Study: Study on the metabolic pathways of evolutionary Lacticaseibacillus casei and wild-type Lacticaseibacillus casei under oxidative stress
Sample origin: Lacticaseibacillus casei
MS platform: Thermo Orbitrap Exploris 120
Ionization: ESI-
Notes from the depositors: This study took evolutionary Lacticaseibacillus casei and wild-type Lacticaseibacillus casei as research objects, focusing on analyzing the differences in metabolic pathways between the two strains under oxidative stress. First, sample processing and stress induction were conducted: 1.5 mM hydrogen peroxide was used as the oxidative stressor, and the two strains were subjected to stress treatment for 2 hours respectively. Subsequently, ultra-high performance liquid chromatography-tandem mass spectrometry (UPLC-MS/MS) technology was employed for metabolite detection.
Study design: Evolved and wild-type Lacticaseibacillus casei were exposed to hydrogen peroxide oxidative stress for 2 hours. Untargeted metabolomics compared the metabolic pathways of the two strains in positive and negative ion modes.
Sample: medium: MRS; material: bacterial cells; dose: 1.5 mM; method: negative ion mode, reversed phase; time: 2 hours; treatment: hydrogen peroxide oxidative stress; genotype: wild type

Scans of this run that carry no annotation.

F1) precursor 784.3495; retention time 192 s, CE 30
mass/charge | 96.9697 | 180.9909 | 195.0067 | 241.0730 | 255.0891 | 272.9574 | 346.0558 | 393.1780 | 408.0118 | 435.1885 | 437.0870 | 508.2054 | 517.0536 | 766.3392
intensity | 100 | 61 | 10 | 6 | 6 | 8 | 82 | 7 | 21 | 6 | 47 | 41 | 12 | 11

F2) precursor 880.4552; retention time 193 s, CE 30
mass/charge | 185.0935 | 297.1577 | 356.1929 | 412.2207 | 469.2421 | 484.2533 | 555.2901 | 582.2897 | 583.2928 | 693.3237 | 710.3480 | 862.4452 | 863.4281 | 880.4534
intensity | 1 | 2 | 1 | 4 | 2 | 2 | 1 | 16 | 1 | 1 | 2 | 1 | 1 | 100

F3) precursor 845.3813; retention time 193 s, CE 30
mass/charge | 93.9327 | 110.0248 | 185.0933 | 242.1149 | 264.0990 | 323.1361 | 410.2046 | 411.2058 | 467.2268 | 548.2477 | 580.2734 | 677.3250 | 756.3320 | 845.3798
intensity | 5 | 2 | 3 | 2 | 6 | 3 | 16 | 1 | 1 | 2 | 4 | 9 | 1 | 100

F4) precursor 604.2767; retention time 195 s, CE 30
mass/charge | 128.0352 | 167.0463 | 184.0726 | 185.0933 | 241.1196 | 246.1094 | 264.0998 | 321.1093 | 339.1198 | 436.2242 | 454.2316 | 484.2422 | 586.2386 | 604.2745
intensity | 11 | 9 | 15 | 18 | 89 | 32 | 16 | 10 | 12 | 22 | 13 | 28 | 14 | 100

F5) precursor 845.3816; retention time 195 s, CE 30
mass/charge | 116.0718 | 186.0885 | 213.1245 | 300.1316 | 341.1832 | 406.1733 | 421.1729 | 422.1750 | 439.1843 | 456.2104 | 802.3766 | 828.3538 | 829.3590 | 845.3796
intensity | 2 | 6 | 8 | 21 | 5 | 14 | 100 | 4 | 4 | 3 | 4 | 31 | 3 | 3

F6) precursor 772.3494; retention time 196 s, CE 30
mass/charge | 130.0623 | 167.0463 | 213.1247 | 379.1253 | 438.2368 | 456.2468 | 513.2675 | 563.2477 | 575.2484 | 593.2583 | 593.3480 | 594.2621 | 724.3270 | 754.3391
intensity | 3 | 3 | 4 | 2 | 5 | 2 | 3 | 32 | 9 | 100 | 2 | 5 | 4 | 13

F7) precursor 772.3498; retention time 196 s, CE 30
mass/charge | 128.0354 | 130.0624 | 167.0468 | 213.1243 | 439.2394 | 563.2477 | 564.2509 | 575.2498 | 576.2526 | 593.2581 | 594.2614 | 595.2612 | 725.3325 | 755.3429
intensity | 7 | 5 | 6 | 5 | 4 | 17 | 30 | 4 | 9 | 44 | 100 | 5 | 4 | 15

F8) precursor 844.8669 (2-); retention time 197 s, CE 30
mass/charge | 153.0671 | 185.0572 | 242.0789 | 272.0899 | 421.1755 | 483.7129 | 682.7978 | 721.2987 | 722.3001 | 812.8659 | 813.3675 | 829.8594 | 844.8621 | 968.4355
intensity | 39 | 52 | 49 | 32 | 32 | 40 | 40 | 100 | 31 | 52 | 45 | 38 | 62 | 57

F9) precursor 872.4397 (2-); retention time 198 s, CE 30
mass/charge | 201.1359 | 266.1148 | 440.2270 | 591.7820 | 592.2830 | 599.2877 | 725.3426 | 725.8440 | 835.4201 | 835.9206 | 1184.5725 | 1185.5720 | 1240.5979 | 1241.5990
intensity | 38 | 85 | 28 | 87 | 42 | 42 | 45 | 29 | 53 | 42 | 100 | 48 | 40 | 24

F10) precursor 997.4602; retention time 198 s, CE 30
mass/charge | 438.2359 | 495.2580 | 501.2493 | 515.2611 | 663.3478 | 738.3794 | 788.3590 | 789.3639 | 800.3589 | 818.3692 | 819.3694 | 949.4370 | 979.4505 | 997.4577
intensity | 33 | 6 | 1 | 3 | 3 | 2 | 33 | 2 | 8 | 100 | 6 | 5 | 13 | 2

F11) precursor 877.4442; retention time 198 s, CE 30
mass/charge | 110.0247 | 185.0932 | 355.1625 | 452.2153 | 477.2459 | 509.2361 | 521.2716 | 536.2842 | 580.3102 | 719.3734 | 776.3929 | 788.3964 | 833.4162 | 877.4426
intensity | 4 | 6 | 6 | 9 | 2 | 9 | 2 | 3 | 2 | 10 | 2 | 3 | 20 | 100

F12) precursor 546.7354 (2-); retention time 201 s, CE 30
mass/charge | 127.0513 | 128.0354 | 224.0675 | 227.1402 | 238.0835 | 255.1100 | 348.1307 | 354.1551 | 418.1842 | 466.2314 | 482.2144 | 484.2437 | 692.2892 | 709.3171
intensity | 34 | 34 | 17 | 43 | 100 | 30 | 18 | 30 | 42 | 35 | 24 | 19 | 61 | 44

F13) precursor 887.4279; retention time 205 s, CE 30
mass/charge | 110.0248 | 200.1405 | 258.1100 | 370.2099 | 375.1670 | 405.1778 | 423.2359 | 441.2468 | 462.1998 | 575.2468 | 646.2864 | 687.3471 | 703.3132 | 887.4266
intensity | 6 | 2 | 5 | 3 | 3 | 1 | 1 | 3 | 2 | 13 | 4 | 16 | 3 | 100

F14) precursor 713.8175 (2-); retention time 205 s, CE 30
mass/charge | 258.1098 | 333.1201 | 351.1306 | 352.1330 | 528.2446 | 528.7466 | 575.2478 | 632.2676 | 632.7715 | 672.2618 | 913.4066 | 914.4094 | 1265.5444 | 1266.5460
intensity | 13 | 39 | 80 | 9 | 34 | 15 | 13 | 17 | 10 | 12 | 100 | 35 | 62 | 33

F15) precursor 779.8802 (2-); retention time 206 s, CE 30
mass/charge | 169.0983 | 248.1041 | 266.1146 | 283.1412 | 440.2248 | 591.7817 | 592.2833 | 619.7947 | 620.2963 | 761.3293 | 1184.5718 | 1185.5710 | 1240.5969 | 1241.5973
intensity | 17 | 17 | 63 | 56 | 13 | 100 | 55 | 43 | 22 | 20 | 87 | 42 | 50 | 30

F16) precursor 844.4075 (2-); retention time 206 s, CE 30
mass/charge | 160.0728 | 577.2866 | 577.7881 | 732.8486 | 733.3492 | 733.8506 | 754.8621 | 755.3627 | 755.8634 | 835.3997 | 835.9009 | 844.4075 | 930.5048 | 1013.5053
intensity | 21 | 70 | 49 | 84 | 67 | 30 | 100 | 96 | 40 | 22 | 26 | 23 | 25 | 22

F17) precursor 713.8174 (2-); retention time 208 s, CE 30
mass/charge | 241.1202 | 253.0834 | 313.1145 | 333.1197 | 351.1302 | 352.1329 | 528.7446 | 696.3226 | 697.2609 | 715.3261 | 913.3994 | 914.4111 | 1266.5486 | 1267.5515
intensity | 27 | 66 | 40 | 52 | 93 | 43 | 50 | 32 | 59 | 100 | 56 | 93 | 81 | 28

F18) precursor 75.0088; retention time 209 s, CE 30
mass/charge | 72.9931 | 75.0088
intensity | 2 | 100

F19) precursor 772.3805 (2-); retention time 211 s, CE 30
mass/charge | 467.1784 | 468.1835 | 537.3018 | 577.2866 | 577.7866 | 732.8471 | 733.3519 | 737.3256 | 754.3730 | 754.8608 | 755.3647 | 763.3816 | 772.3832 | 930.5035
intensity | 20 | 22 | 36 | 78 | 31 | 62 | 38 | 16 | 100 | 41 | 40 | 16 | 61 | 19

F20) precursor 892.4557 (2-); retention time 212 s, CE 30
mass/charge | 299.1730 | 452.2517 | 663.3477 | 833.4531 | 834.4550 | 851.4632 | 852.4678 | 883.4498 | 883.9503 | 884.4481 | 892.4557 | 915.4335 | 916.4371 | 917.4392
intensity | 7 | 17 | 7 | 29 | 13 | 69 | 30 | 27 | 28 | 14 | 11 | 100 | 49 | 9

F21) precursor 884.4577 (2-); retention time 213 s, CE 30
mass/charge | 299.1725 | 452.2514 | 606.3261 | 663.3466 | 833.4536 | 834.4560 | 851.4633 | 852.4667 | 875.4519 | 875.9508 | 876.4408 | 884.4590 | 899.4382 | 900.4409
intensity | 6 | 17 | 6 | 6 | 30 | 10 | 65 | 23 | 35 | 32 | 5 | 19 | 100 | 35

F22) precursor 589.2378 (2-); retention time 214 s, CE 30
mass/charge | 127.0513 | 128.0353 | 146.0463 | 226.9490 | 229.1315 | 261.1258 | 425.2368 | 495.1417 | 513.1488 | 545.2767 | 559.2888 | 567.3546 | 1081.5032 | 1082.5076
intensity | 18 | 100 | 23 | 21 | 28 | 35 | 19 | 43 | 29 | 16 | 37 | 35 | 43 | 23

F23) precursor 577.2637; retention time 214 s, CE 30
mass/charge | 114.0562 | 127.0891 | 128.0359 | 210.0773 | 211.0819 | 241.1212 | 543.6340
intensity | 69 | 43 | 100 | 53 | 33 | 48 | 39

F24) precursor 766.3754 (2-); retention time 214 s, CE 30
mass/charge | 186.0885 | 257.1256 | 523.7523 | 637.3145 | 664.3214 | 664.8216 | 693.8556 | 694.3575 | 714.3560 | 766.3759 | 1201.6243 | 1202.6171 | 1418.7354 | 1419.7153
intensity | 75 | 15 | 16 | 12 | 16 | 14 | 20 | 16 | 9 | 100 | 24 | 15 | 29 | 18

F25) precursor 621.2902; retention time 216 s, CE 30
mass/charge | 72.9543 | 78.9590 | 128.0355 | 130.0871 | 464.4114 | 491.2980 | 577.2416 | 621.2903
intensity | 33 | 41 | 100 | 37 | 34 | 33 | 33 | 73

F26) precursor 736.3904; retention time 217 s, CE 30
mass/charge | 114.0562 | 308.1726 | 324.1931 | 400.2720 | 457.2951 | 459.2727 | 483.2722 | 501.2833 | 502.2870 | 531.2949 | 574.3353 | 616.3466 | 617.3510 | 646.3561
intensity | 8 | 7 | 5 | 5 | 9 | 4 | 7 | 53 | 3 | 4 | 8 | 100 | 8 | 5

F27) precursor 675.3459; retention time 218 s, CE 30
mass/charge | 96.0092 | 128.0357 | 172.9907 | 226.9606 | 244.0628 | 297.1593 | 353.9272 | 515.3499 | 631.2773 | 640.2993 | 657.2750
intensity | 37 | 100 | 31 | 32 | 26 | 42 | 27 | 31 | 29 | 38 | 26

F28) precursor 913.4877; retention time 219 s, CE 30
mass/charge | 116.8980 | 128.0354 | 158.2059 | 648.3478 | 751.3525 | 766.5038 | 823.3815 | 895.4614
intensity | 40 | 100 | 36 | 63 | 79 | 40 | 50 | 53

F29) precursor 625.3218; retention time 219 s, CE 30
mass/charge | 96.0089 | 127.0514 | 128.0359 | 130.0879 | 227.1401 | 477.2366 | 507.5554
intensity | 45 | 45 | 100 | 44 | 42 | 74 | 35

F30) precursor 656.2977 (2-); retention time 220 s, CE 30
mass/charge | 161.0456 | 220.1092 | 221.0665 | 552.2682 | 552.7691 | 633.2944 | 633.7968 | 973.5007 | 974.5008 | 1087.5331 | 1105.5431 | 1106.5466 | 1267.5941 | 1268.5907
intensity | 14 | 5 | 8 | 25 | 15 | 22 | 12 | 18 | 7 | 10 | 100 | 52 | 13 | 8

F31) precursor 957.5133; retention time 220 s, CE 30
mass/charge | 128.0355 | 148.0381 | 176.9361 | 213.1412 | 255.7571 | 284.1633 | 875.2092 | 927.4453 | 939.4434
intensity | 37 | 28 | 61 | 30 | 31 | 37 | 32 | 49 | 100

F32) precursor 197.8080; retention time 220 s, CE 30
mass/charge | 160.8421 | 162.8392 | 180.0753 | 197.8081
intensity | 29 | 78 | 1 | 100

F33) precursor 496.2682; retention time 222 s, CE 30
mass/charge | 116.0716 | 119.9074 | 130.0876 | 167.0456 | 225.1637 | 226.9387 | 226.9654 | 327.2137 | 328.2151 | 451.3288 | 452.3298
intensity | 5 | 2 | 3 | 2 | 2 | 4 | 2 | 3 | 3 | 100 | 3

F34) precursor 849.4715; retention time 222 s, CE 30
mass/charge | 131.0714 | 132.0749 | 226.9590 | 687.4214 | 759.4408
intensity | 100 | 1 | 2 | 6 | 3

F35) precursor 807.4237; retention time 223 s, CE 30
mass/charge | 89.0248 | 128.0355 | 422.1591 | 639.1237 | 771.3312 | 772.4189
intensity | 68 | 47 | 39 | 33 | 62 | 100

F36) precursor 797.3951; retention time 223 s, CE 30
mass/charge | 114.0567 | 148.1530 | 215.1183 | 227.1411 | 277.7694 | 362.3933 | 485.2352 | 526.2600 | 635.3261 | 707.3458 | 797.3833
intensity | 52 | 42 | 53 | 54 | 47 | 43 | 43 | 46 | 74 | 100 | 96

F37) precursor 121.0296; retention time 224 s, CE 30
mass/charge | 121.0064 | 121.0295 | 121.0524
intensity | 1 | 100 | 1

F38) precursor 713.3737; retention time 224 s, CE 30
mass/charge | 128.0361 | 325.1973 | 518.2702 | 521.3153 | 533.3119 | 534.2949 | 535.2965 | 551.3264 | 552.3208 | 576.3193 | 593.3314 | 594.3339 | 624.3400 | 696.3477
intensity | 8 | 6 | 6 | 6 | 4 | 8 | 17 | 12 | 10 | 10 | 26 | 100 | 6 | 4

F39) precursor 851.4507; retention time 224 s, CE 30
mass/charge | 89.0244 | 128.0356 | 226.9412 | 327.1649 | 342.4117 | 688.4329 | 761.4404
intensity | 100 | 37 | 44 | 26 | 26 | 28 | 31

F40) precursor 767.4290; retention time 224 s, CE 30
mass/charge | 96.0090 | 127.0506 | 128.0356 | 134.0780 | 226.9556 | 227.1404 | 242.1554 | 318.1510 | 324.1566 | 706.3507 | 720.9728 | 747.3806
intensity | 36 | 56 | 100 | 30 | 48 | 34 | 26 | 28 | 36 | 45 | 32 | 30

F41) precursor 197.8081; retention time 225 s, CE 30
mass/charge | 153.1034 | 160.8422 | 162.8392 | 197.8081
intensity | 1 | 27 | 74 | 100

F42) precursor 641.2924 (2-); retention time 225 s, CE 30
mass/charge | 221.0669 | 241.1203 | 486.2490 | 543.2630 | 552.2682 | 552.7698 | 553.2745 | 597.3170 | 618.2845 | 623.2909 | 973.5008 | 974.5052 | 1237.5894 | 1238.5876
intensity | 4 | 3 | 5 | 3 | 100 | 55 | 4 | 3 | 2 | 3 | 73 | 37 | 26 | 14

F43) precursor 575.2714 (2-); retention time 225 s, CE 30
mass/charge | 161.0458 | 371.1354 | 471.2422 | 471.7414 | 527.2263 | 552.2701 | 552.7706 | 557.2352 | 811.4525 | 925.4828 | 943.4899 | 944.4945 | 1105.5460 | 1106.5474
intensity | 10 | 15 | 19 | 8 | 33 | 19 | 12 | 11 | 13 | 7 | 100 | 49 | 20 | 9

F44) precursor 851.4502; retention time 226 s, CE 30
mass/charge | 93.8769 | 96.9602 | 100.9883 | 128.0357 | 131.0710 | 189.8112
intensity | 49 | 100 | 49 | 99 | 55 | 51

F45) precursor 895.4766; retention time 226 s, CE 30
mass/charge | 95.2612 | 113.2451 | 201.4094 | 226.9442
intensity | 64 | 60 | 62 | 100

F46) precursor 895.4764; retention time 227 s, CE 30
mass/charge | 120.1064 | 128.0353 | 131.0722 | 483.4346 | 860.1898 | 879.4155
intensity | 78 | 100 | 88 | 78 | 79 | 99

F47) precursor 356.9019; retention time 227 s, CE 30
mass/charge | 127.8703 | 129.1036 | 129.8674 | 130.0874 | 131.0909 | 162.8390 | 164.8362 | 199.1814 | 225.1605 | 269.1507 | 274.9402 | 295.1283 | 312.2655 | 313.2693
intensity | 42 | 3 | 19 | 37 | 2 | 5 | 100 | 3 | 8 | 1 | 2 | 1 | 11 | 2

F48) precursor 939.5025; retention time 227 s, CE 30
mass/charge | 113.0233 | 114.0572 | 128.0354 | 129.0551 | 152.9959 | 195.1177 | 226.9444 | 440.7841 | 506.2264 | 895.4617 | 909.4396 | 921.4543 | 922.4412 | 939.5046
intensity | 10 | 10 | 27 | 11 | 10 | 10 | 17 | 10 | 21 | 11 | 18 | 16 | 17 | 100

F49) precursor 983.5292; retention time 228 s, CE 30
mass/charge | 105.9911 | 119.0767 | 128.0356
intensity | 96 | 85 | 100

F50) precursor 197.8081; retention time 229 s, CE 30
mass/charge | 160.8422 | 162.8392 | 197.8081
intensity | 28 | 73 | 100

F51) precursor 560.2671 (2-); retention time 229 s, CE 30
mass/charge | 128.0354 | 131.0352 | 154.0152 | 241.1193 | 261.0877 | 298.1786 | 318.1102 | 471.2413 | 471.7437 | 525.2388 | 811.4482 | 812.4527 | 1075.5292 | 1076.5399
intensity | 56 | 32 | 10 | 47 | 20 | 8 | 11 | 100 | 52 | 15 | 78 | 29 | 51 | 29

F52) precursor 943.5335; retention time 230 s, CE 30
mass/charge | 226.9489 | 295.8311 | 305.3573 | 848.9022
intensity | 100 | 43 | 51 | 54

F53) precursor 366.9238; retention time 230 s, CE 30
mass/charge | 125.8733 | 160.8422
intensity | 35 | 100

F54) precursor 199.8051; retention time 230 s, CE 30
mass/charge | 125.8734 | 131.0717 | 156.1025 | 162.8392 | 164.8362 | 199.8050
intensity | 2 | 1 | 2 | 49 | 46 | 100

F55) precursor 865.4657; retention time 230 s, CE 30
mass/charge | 146.0718 | 503.5712 | 708.8624
intensity | 100 | 98 | 98

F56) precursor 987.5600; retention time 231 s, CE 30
mass/charge | 259.7635 | 297.7378 | 601.4512 | 867.4258 | 890.2907
intensity | 57 | 65 | 57 | 100 | 60

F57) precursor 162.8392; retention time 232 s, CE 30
mass/charge | 59.0138 | 73.0294 | 74.0327 | 91.0555 | 118.9925 | 119.0504 | 162.8391
intensity | 1 | 1 | 1 | 2 | 1 | 1 | 100

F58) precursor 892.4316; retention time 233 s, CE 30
mass/charge | 126.0197 | 128.0354 | 224.1043 | 225.0890 | 227.1039 | 324.1572 | 342.1670 | 611.3227 | 655.3101 | 730.3760 | 754.3781 | 772.3889 | 773.3909 | 802.4031
intensity | 4 | 54 | 20 | 4 | 28 | 4 | 10 | 4 | 10 | 8 | 25 | 100 | 6 | 7

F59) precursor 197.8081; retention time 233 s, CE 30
mass/charge | 160.8423 | 162.8393 | 197.8081
intensity | 28 | 73 | 100

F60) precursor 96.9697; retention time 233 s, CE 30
mass/charge | 51.8966 | 78.9590 | 96.9697
intensity | 3 | 94 | 100

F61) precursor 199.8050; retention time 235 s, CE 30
mass/charge | 125.8731 | 156.1029 | 162.8392 | 164.8362 | 199.8050
intensity | 2 | 2 | 53 | 47 | 100

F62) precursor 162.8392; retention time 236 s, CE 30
mass/charge | 59.0139 | 73.0295 | 74.0328 | 91.0555 | 118.9925 | 119.0505 | 162.8392
intensity | 1 | 1 | 1 | 2 | 1 | 1 | 100

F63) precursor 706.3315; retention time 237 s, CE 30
mass/charge | 130.0873 | 227.1400 | 357.1815 | 471.2616 | 471.3506 | 472.2618 | 526.2695 | 528.2820 | 538.2653 | 568.2781 | 598.2861 | 669.3980 | 670.3998 | 688.3165
intensity | 4 | 25 | 4 | 100 | 3 | 6 | 3 | 6 | 4 | 2 | 9 | 3 | 7 | 4

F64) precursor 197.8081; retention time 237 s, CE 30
mass/charge | 160.8423 | 162.8393 | 197.8081
intensity | 28 | 74 | 100

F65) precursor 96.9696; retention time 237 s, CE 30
mass/charge | 69.0346 | 77.0582 | 78.9591 | 96.9697
intensity | 2 | 2 | 98 | 100

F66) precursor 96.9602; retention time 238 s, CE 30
mass/charge | 78.9591 | 92.9856 | 96.9603
intensity | 73 | 1 | 100

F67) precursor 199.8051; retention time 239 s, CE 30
mass/charge | 125.8732 | 156.1029 | 162.8392 | 164.8362 | 199.8051
intensity | 3 | 5 | 52 | 48 | 100

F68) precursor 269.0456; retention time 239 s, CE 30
mass/charge | 89.0244 | 255.9991 | 269.0455
intensity | 1 | 1 | 100

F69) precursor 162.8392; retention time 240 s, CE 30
mass/charge | 59.0138 | 73.0295 | 74.0328 | 91.0553 | 118.9927 | 119.0504 | 162.8392
intensity | 1 | 1 | 1 | 2 | 1 | 2 | 100

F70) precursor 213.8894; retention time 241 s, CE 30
mass/charge | 91.9491 | 125.8732 | 128.0720
intensity | 2 | 100 | 3

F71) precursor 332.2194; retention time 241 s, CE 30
mass/charge | 109.9404 | 147.1428 | 160.8421 | 226.1814 | 226.9447 | 295.2727
intensity | 24 | 25 | 26 | 100 | 75 | 27

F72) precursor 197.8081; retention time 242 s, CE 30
mass/charge | 160.8422 | 162.8392 | 197.8080
intensity | 25 | 70 | 100

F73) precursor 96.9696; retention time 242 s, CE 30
mass/charge | 43.9693 | 78.9591 | 96.9697
intensity | 2 | 93 | 100

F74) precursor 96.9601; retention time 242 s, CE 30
mass/charge | 69.0347 | 78.9590 | 96.9602
intensity | 1 | 75 | 100

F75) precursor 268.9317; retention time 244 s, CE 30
mass/charge | 89.0244 | 141.8681 | 159.8789 | 175.0478
intensity | 2 | 100 | 5 | 2

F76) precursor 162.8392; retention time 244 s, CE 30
mass/charge | 59.0138 | 73.0295 | 74.0328 | 91.0553 | 118.9926 | 119.0503 | 162.8393
intensity | 1 | 1 | 1 | 2 | 1 | 3 | 100

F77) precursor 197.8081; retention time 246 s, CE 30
mass/charge | 160.8421 | 162.8391 | 197.8080
intensity | 27 | 72 | 100

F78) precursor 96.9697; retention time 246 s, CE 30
mass/charge | 63.9593 | 69.0348 | 78.9591 | 96.9697
intensity | 2 | 2 | 98 | 100

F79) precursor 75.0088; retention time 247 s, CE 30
mass/charge | 72.9931 | 75.0087
intensity | 2 | 100

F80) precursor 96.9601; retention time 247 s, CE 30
mass/charge | 78.9590 | 96.9603
intensity | 81 | 100

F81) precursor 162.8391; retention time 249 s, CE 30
mass/charge | 59.0138 | 73.0295 | 74.0327 | 91.0553 | 118.9924 | 119.0504 | 162.8394
intensity | 1 | 1 | 1 | 2 | 1 | 1 | 100

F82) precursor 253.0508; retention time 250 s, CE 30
mass/charge | 252.9810 | 252.9947 | 253.0503 | 253.1055 | 253.1198
intensity | 1 | 1 | 100 | 1 | 1

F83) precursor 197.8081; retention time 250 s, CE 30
mass/charge | 160.8422 | 162.8392 | 197.8080
intensity | 29 | 72 | 100

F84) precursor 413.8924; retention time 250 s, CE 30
mass/charge | 160.8422
intensity | 100

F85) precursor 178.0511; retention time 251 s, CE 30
mass/charge | 59.0138 | 71.0140 | 89.0244 | 116.0506 | 117.0537 | 141.8681
intensity | 4 | 2 | 2 | 100 | 1 | 1

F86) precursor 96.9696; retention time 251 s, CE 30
mass/charge | 78.9590 | 94.8586 | 96.9698
intensity | 91 | 2 | 100

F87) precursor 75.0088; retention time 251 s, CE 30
mass/charge | 72.9930 | 75.0087
intensity | 2 | 100

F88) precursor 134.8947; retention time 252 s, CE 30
mass/charge | 72.0737 | 75.0088 | 96.9699 | 134.8947
intensity | 1 | 2 | 1 | 100

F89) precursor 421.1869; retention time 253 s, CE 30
mass/charge | 58.3848 | 59.8129 | 73.4022 | 83.6187 | 405.7448
intensity | 88 | 100 | 97 | 99 | 98

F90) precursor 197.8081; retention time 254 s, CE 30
mass/charge | 160.8422 | 162.8392 | 197.8080
intensity | 30 | 73 | 100

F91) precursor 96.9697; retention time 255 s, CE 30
mass/charge | 78.9590 | 96.9697
intensity | 94 | 100
